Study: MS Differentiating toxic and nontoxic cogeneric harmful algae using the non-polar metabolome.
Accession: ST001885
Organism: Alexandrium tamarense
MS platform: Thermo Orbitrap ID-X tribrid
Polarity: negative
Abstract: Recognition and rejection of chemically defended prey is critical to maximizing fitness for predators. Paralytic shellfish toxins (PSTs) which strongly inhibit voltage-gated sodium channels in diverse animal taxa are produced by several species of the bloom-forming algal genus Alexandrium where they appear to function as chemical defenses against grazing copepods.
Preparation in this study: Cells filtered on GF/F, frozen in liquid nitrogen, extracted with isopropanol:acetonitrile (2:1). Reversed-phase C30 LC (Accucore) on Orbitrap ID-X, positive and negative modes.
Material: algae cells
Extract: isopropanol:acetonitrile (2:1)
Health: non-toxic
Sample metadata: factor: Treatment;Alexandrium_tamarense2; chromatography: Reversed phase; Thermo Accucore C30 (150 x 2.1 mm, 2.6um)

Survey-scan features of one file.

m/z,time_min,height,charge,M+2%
226.979,0.76,4.8e5,-,-
322.886,0.76,3.8e5,-,-
398.905,0.76,3.7e5,1,69
286.922,0.76,2.5e5,-,-
216.981,0.76,2.2e5,-,-
403.089,0.76,2.2e5,-,-
489.303,0.76,1.9e5,-,-
150.947,0.76,1.8e5,-,-
512.886,0.76,1.7e5,-,-
322.825,0.76,1.6e5,-,-
264.868,0.76,1.5e5,-,-
352.912,0.76,1.5e5,-,-
791.490,0.76,1.3e5,-,-
165.940,0.76,1.3e5,-,-
456.925,0.76,1.2e5,-,-
283.130,0.77,7.7e5,1,-
340.946,0.77,5.9e5,1,31
294.953,0.77,4.5e5,-,-
378.908,0.77,4.3e5,-,-
265.929,0.77,4.1e5,-,-
182.930,0.77,2.4e5,-,-
228.964,0.77,2.1e5,-,-
390.873,0.77,2.0e5,-,-
263.934,0.77,1.9e5,-,-
227.967,0.77,1.9e5,-,-
342.883,0.77,1.3e5,-,-
324.883,0.77,1.3e5,-,-
157.908,0.78,3.4e5,-,-
295.119,0.78,3.3e5,-,-
444.898,0.78,2.7e5,-,-
413.118,0.78,1.5e5,-,-
232.911,0.78,1.3e5,-,-
167.002,0.78,1.2e5,-,-
454.927,0.78,2.5e5,-,-
321.038,0.78,1.3e5,-,-
490.892,0.78,1.3e5,-,-
565.321,0.78,1.3e5,-,-
487.306,0.79,5.3e5,1,-
337.106,0.79,3.2e5,-,-
296.078,0.79,3.0e5,-,-
323.090,0.79,2.9e5,-,-
487.180,0.79,2.7e5,-,-
335.090,0.79,2.2e5,-,-
327.120,0.79,1.9e5,-,-
429.102,0.79,1.7e5,-,-
325.087,0.79,1.6e5,-,-
264.052,0.79,1.5e5,-,-
295.095,0.79,1.4e5,-,-
443.154,0.80,6.6e5,-,-
441.138,0.80,6.3e5,-,-
321.111,0.80,5.2e5,-,-
349.106,0.80,3.8e5,-,-
173.030,0.80,3.7e5,-,-
295.077,0.80,3.4e5,-,-
435.143,0.80,3.3e5,-,-
399.127,0.80,2.9e5,-,-
421.127,0.80,2.4e5,-,-
413.106,0.80,2.4e5,-,-
381.113,0.80,2.1e5,-,-
305.080,0.80,2.1e5,-,-
279.101,0.80,2.1e5,-,-
443.117,0.80,2.0e5,-,-
279.064,0.80,2.0e5,-,-
309.111,0.80,1.8e5,-,-
347.090,0.80,1.7e5,-,-
291.065,0.80,1.6e5,-,-
323.108,0.80,1.6e5,-,-
351.085,0.80,1.5e5,-,-
369.080,0.80,1.5e5,-,-
487.144,0.80,1.5e5,-,-
373.111,0.80,1.4e5,-,-
315.108,0.80,1.3e5,-,-
291.101,0.80,1.2e5,-,-
393.132,0.81,6.0e5,-,-
379.116,0.81,5.6e5,-,-
457.133,0.81,5.3e5,1,-
377.137,0.81,4.6e5,-,-
335.127,0.81,4.5e5,-,-
419.148,0.81,4.2e5,-,-
427.122,0.81,3.3e5,-,-
439.123,0.81,3.2e5,-,-
381.132,0.81,3.0e5,-,-
365.101,0.81,2.9e5,-,-
497.335,0.81,2.7e5,-,-
427.159,0.81,2.7e5,-,-
529.192,0.81,2.7e5,-,-
391.116,0.81,2.6e5,-,-
333.111,0.81,2.5e5,-,-
353.137,0.81,2.3e5,-,-
395.129,0.81,2.0e5,-,-
351.139,0.81,2.0e5,-,-
383.096,0.81,2.0e5,-,-
459.148,0.81,1.9e5,-,-
445.133,0.81,1.8e5,-,-
425.159,0.81,1.8e5,-,-
491.170,0.81,1.7e5,-,-
425.107,0.81,1.6e5,-,-
337.124,0.81,1.6e5,-,-
451.138,0.81,1.6e5,-,-
411.091,0.81,1.6e5,-,-
421.145,0.81,1.5e5,-,-
357.080,0.81,1.5e5,-,-
485.128,0.81,1.4e5,-,-
529.155,0.81,1.4e5,-,-
321.075,0.81,1.3e5,-,-
333.075,0.81,1.3e5,-,-
391.134,0.81,1.2e5,-,-
429.138,0.82,7.7e5,1,24
363.121,0.82,7.0e5,1,41
393.168,0.82,6.7e5,1,41
409.164,0.82,5.6e5,-,-
349.142,0.82,5.4e5,-,-
239.093,0.82,5.3e5,-,-
435.179,0.82,5.0e5,-,-
471.149,0.82,4.9e5,-,-
437.159,0.82,4.6e5,-,-
341.124,0.82,4.6e5,-,-
283.119,0.82,4.3e5,-,-
423.143,0.82,4.1e5,-,-
407.184,0.82,4.0e5,-,-
515.176,0.82,3.4e5,-,-
451.175,0.82,3.2e5,-,-
413.143,0.82,3.1e5,-,-
457.170,0.82,3.1e5,-,-
401.107,0.82,3.0e5,-,-
375.121,0.82,3.0e5,-,-
527.176,0.82,2.9e5,-,-
513.160,0.82,2.9e5,-,-
497.165,0.82,2.9e5,-,-
501.160,0.82,2.9e5,-,-
499.144,0.82,2.7e5,-,-
507.201,0.82,2.6e5,-,-
395.148,0.82,2.6e5,-,-
555.205,0.82,2.5e5,-,-
347.126,0.82,2.5e5,-,-
361.106,0.82,2.5e5,-,-
453.138,0.82,2.4e5,-,-
237.044,0.82,2.4e5,-,-
411.127,0.82,2.3e5,-,-
569.221,0.82,2.2e5,-,-
495.201,0.82,2.2e5,-,-
409.145,0.82,2.2e5,-,-
407.112,0.82,2.1e5,-,-
585.216,0.82,2.1e5,-,-
415.122,0.82,2.1e5,-,-
381.168,0.82,2.0e5,-,-
445.164,0.82,1.8e5,-,-
949.671,0.82,1.8e5,-,-
539.212,0.82,1.7e5,-,-
541.229,0.82,1.7e5,-,-
359.126,0.82,1.7e5,-,-
411.161,0.82,1.7e5,-,-
455.118,0.82,1.6e5,-,-
393.150,0.82,1.6e5,-,-
227.060,0.82,1.4e5,-,-
349.123,0.82,1.3e5,-,-
293.117,0.82,1.2e5,-,-
421.164,0.83,8.0e5,1,32
485.165,0.83,7.3e5,1,-
499.181,0.83,5.3e5,-,-
391.153,0.83,5.3e5,-,-
317.124,0.83,4.8e5,-,-
449.195,0.83,4.7e5,-,-
379.153,0.83,4.5e5,-,-
405.132,0.83,4.5e5,-,-
471.186,0.83,4.2e5,-,-
329.160,0.83,3.7e5,-,-
455.154,0.83,3.6e5,-,-
463.175,0.83,3.5e5,-,-
447.180,0.83,3.4e5,-,-
477.190,0.83,3.3e5,-,-
501.196,0.83,2.9e5,-,-
287.114,0.83,2.8e5,-,-
355.140,0.83,2.8e5,-,-
315.145,0.83,2.7e5,-,-
541.192,0.83,2.7e5,-,-
451.211,0.83,2.7e5,-,-
513.197,0.83,2.6e5,-,-
557.221,0.83,2.5e5,-,-
473.203,0.83,2.5e5,-,-
493.222,0.83,2.2e5,-,-
469.133,0.83,2.0e5,-,-
549.249,0.83,2.0e5,-,-
329.124,0.83,2.0e5,-,-
447.143,0.83,2.0e5,-,-
417.132,0.83,2.0e5,-,-
481.170,0.83,1.9e5,-,-
339.145,0.83,1.9e5,-,-
425.143,0.83,1.9e5,-,-
375.158,0.83,1.9e5,-,-
473.165,0.83,1.8e5,-,-
525.160,0.83,1.7e5,-,-
465.154,0.83,1.7e5,-,-
335.150,0.83,1.7e5,-,-
323.127,0.83,1.6e5,-,-
337.129,0.83,1.6e5,-,-
215.093,0.83,1.6e5,-,-
227.093,0.83,1.5e5,-,-
351.103,0.83,1.3e5,-,-
543.207,0.84,4.2e5,-,-
271.119,0.84,4.0e5,-,-
327.145,0.84,3.8e5,-,-
463.211,0.84,3.6e5,-,-
449.159,0.84,3.5e5,-,-
493.185,0.84,3.2e5,-,-
461.195,0.84,3.1e5,-,-
259.119,0.84,3.0e5,-,-
198.808,0.84,2.8e5,-,-
301.129,0.84,2.8e5,-,-
483.186,0.84,2.8e5,-,-
443.193,0.84,2.7e5,-,-
511.181,0.84,2.7e5,-,-
196.811,0.84,2.6e5,-,-
377.173,0.84,2.2e5,-,-
461.159,0.84,2.1e5,-,-
351.145,0.84,2.1e5,-,-
499.219,0.84,2.0e5,-,-
439.198,0.84,1.9e5,-,-
519.201,0.84,1.9e5,-,-
367.153,0.84,1.9e5,-,-
269.104,0.84,1.8e5,-,-
361.142,0.84,1.8e5,-,-
485.202,0.84,1.7e5,-,-
167.834,0.84,1.6e5,-,-
535.196,0.84,1.6e5,-,-
367.140,0.84,1.6e5,-,-
453.190,0.84,1.6e5,-,-
599.232,0.84,1.5e5,-,-
477.235,0.84,1.4e5,-,-
287.150,0.84,1.3e5,-,-
643.398,0.85,7.3e5,1,25
195.812,0.85,6.9e5,-,-
483.149,0.85,5.4e5,1,-
403.197,0.85,4.5e5,-,-
479.206,0.85,3.9e5,-,-
353.160,0.85,3.0e5,-,-
313.129,0.85,3.0e5,-,-
331.140,0.85,2.9e5,-,-
269.140,0.85,2.6e5,-,-
491.206,0.85,2.5e5,-,-
709.453,0.85,2.5e5,-,-
273.135,0.85,2.5e5,-,-
479.170,0.85,2.3e5,-,-
679.375,0.85,2.2e5,-,-
419.184,0.85,2.1e5,-,-
505.186,0.85,1.9e5,-,-
323.150,0.85,1.9e5,-,-
517.230,0.85,1.8e5,-,-
475.175,0.85,1.7e5,-,-
447.188,0.85,1.7e5,-,-
509.217,0.85,1.6e5,-,-
371.126,0.85,1.5e5,-,-
451.192,0.85,1.5e5,-,-
417.169,0.85,1.5e5,-,-
599.307,0.85,1.5e5,-,-
351.158,0.85,1.4e5,-,-
477.155,0.85,1.3e5,-,-
509.239,0.85,1.3e5,-,-
154.869,0.85,1.2e5,-,-
465.190,0.86,6.3e5,1,23
325.129,0.86,5.7e5,-,-
297.134,0.86,4.7e5,-,-
257.104,0.86,4.0e5,-,-
311.150,0.86,3.6e5,-,-
297.171,0.86,3.4e5,-,-
341.160,0.86,3.2e5,-,-
433.164,0.86,3.2e5,-,-
405.169,0.86,3.2e5,-,-
469.170,0.86,3.1e5,-,-
389.182,0.86,2.7e5,-,-
533.261,0.86,2.7e5,-,-
253.109,0.86,2.6e5,-,-
655.433,0.86,2.6e5,-,-
455.229,0.86,2.6e5,-,-
195.103,0.86,2.6e5,-,-
523.233,0.86,2.5e5,-,-
363.158,0.86,2.3e5,-,-
477.227,0.86,2.1e5,-,-
551.228,0.86,2.0e5,-,-
321.147,0.86,1.9e5,-,-
439.174,0.86,1.9e5,-,-
515.213,0.86,1.8e5,-,-
377.101,0.86,1.8e5,-,-
331.095,0.86,1.7e5,-,-
459.188,0.86,1.7e5,-,-
395.184,0.86,1.7e5,-,-
579.257,0.86,1.6e5,-,-
585.291,0.86,1.5e5,-,-
279.124,0.86,1.5e5,-,-
271.156,0.86,1.5e5,-,-
583.275,0.86,1.5e5,-,-
599.270,0.86,1.5e5,-,-
371.135,0.86,1.5e5,-,-
199.098,0.86,1.4e5,-,-
573.254,0.86,1.4e5,-,-
375.202,0.86,1.3e5,-,-
585.253,0.86,1.3e5,-,-
371.171,0.87,4.9e5,1,-
429.213,0.87,4.4e5,-,-
357.155,0.87,4.2e5,-,-
445.208,0.87,4.1e5,-,-
423.179,0.87,3.9e5,-,-
345.155,0.87,3.9e5,-,-
343.139,0.87,3.9e5,-,-
389.137,0.87,3.8e5,-,-
517.267,0.87,3.6e5,-,-
361.150,0.87,3.5e5,-,-
397.187,0.87,3.4e5,-,-
417.213,0.87,3.2e5,-,-
369.155,0.87,3.2e5,-,-
467.154,0.87,3.2e5,-,-
359.150,0.87,3.1e5,-,-
417.177,0.87,3.0e5,-,-
433.200,0.87,3.0e5,-,-
487.219,0.87,2.9e5,-,-
507.238,0.87,2.8e5,-,-
531.246,0.87,2.8e5,-,-
461.240,0.87,2.8e5,-,-
425.218,0.87,2.7e5,-,-
243.124,0.87,2.6e5,-,-
331.176,0.87,2.5e5,-,-
173.435,0.87,2.5e5,-,-
527.212,0.87,2.5e5,-,-
317.160,0.87,2.5e5,-,-
481.185,0.87,2.4e5,-,-
403.161,0.87,2.4e5,-,-
311.114,0.87,2.3e5,-,-
535.233,0.87,2.3e5,-,-
447.224,0.87,2.3e5,-,-
559.275,0.87,2.3e5,-,-
489.235,0.87,2.2e5,-,-
437.195,0.87,2.2e5,-,-
381.155,0.87,2.1e5,-,-
489.190,0.87,2.0e5,-,-
435.216,0.87,2.0e5,-,-
257.140,0.87,2.0e5,-,-
571.200,0.87,2.0e5,-,-
267.124,0.87,1.9e5,-,-
431.171,0.87,1.9e5,-,-
289.130,0.87,1.8e5,-,-
503.206,0.87,1.7e5,-,-
288.937,0.87,1.7e5,-,-
239.129,0.87,1.7e5,-,-
469.209,0.87,1.7e5,-,-
431.185,0.87,1.7e5,-,-
321.092,0.87,1.7e5,-,-
265.109,0.87,1.7e5,-,-
395.208,0.87,1.6e5,-,-
201.113,0.87,1.6e5,-,-
187.098,0.87,1.6e5,-,-
587.307,0.87,1.6e5,-,-
185.082,0.87,1.5e5,-,-
549.212,0.87,1.5e5,-,-
565.242,0.87,1.5e5,-,-
467.170,0.87,1.4e5,-,-
423.203,0.87,1.4e5,-,-
407.129,0.87,1.4e5,-,-
347.150,0.87,1.3e5,-,-
519.282,0.87,1.3e5,-,-
561.255,0.87,1.3e5,-,-
357.192,0.88,5.3e5,-,-
459.224,0.88,5.0e5,1,-
299.150,0.88,4.5e5,-,-
387.166,0.88,4.2e5,-,-
359.171,0.88,4.0e5,-,-
373.187,0.88,3.7e5,-,-
383.171,0.88,3.6e5,-,-
473.240,0.88,3.5e5,-,-
441.213,0.88,3.2e5,-,-
403.153,0.88,2.9e5,-,-
505.222,0.88,2.9e5,-,-
303.109,0.88,2.8e5,-,-
419.192,0.88,2.8e5,-,-
521.217,0.88,2.7e5,-,-
529.230,0.88,2.5e5,-,-
431.229,0.88,2.5e5,-,-
543.246,0.88,2.4e5,-,-
467.206,0.88,2.3e5,-,-
395.171,0.88,2.2e5,-,-
527.251,0.88,2.1e5,-,-
537.212,0.88,2.1e5,-,-
461.203,0.88,1.9e5,-,-
711.469,0.88,1.9e5,-,-
509.165,0.88,1.8e5,-,-
525.197,0.88,1.8e5,-,-
361.187,0.88,1.8e5,-,-
519.238,0.88,1.7e5,-,-
411.166,0.88,1.7e5,-,-
223.098,0.88,1.7e5,-,-
563.262,0.88,1.7e5,-,-
293.140,0.88,1.7e5,-,-
533.217,0.88,1.7e5,-,-
559.238,0.88,1.6e5,-,-
359.207,0.88,1.6e5,-,-
493.244,0.88,1.6e5,-,-
725.354,0.88,1.5e5,-,-
229.091,0.88,1.4e5,-,-
606.264,0.88,1.4e5,-,-
651.411,0.88,1.3e5,-,-
627.302,0.88,1.3e5,-,-
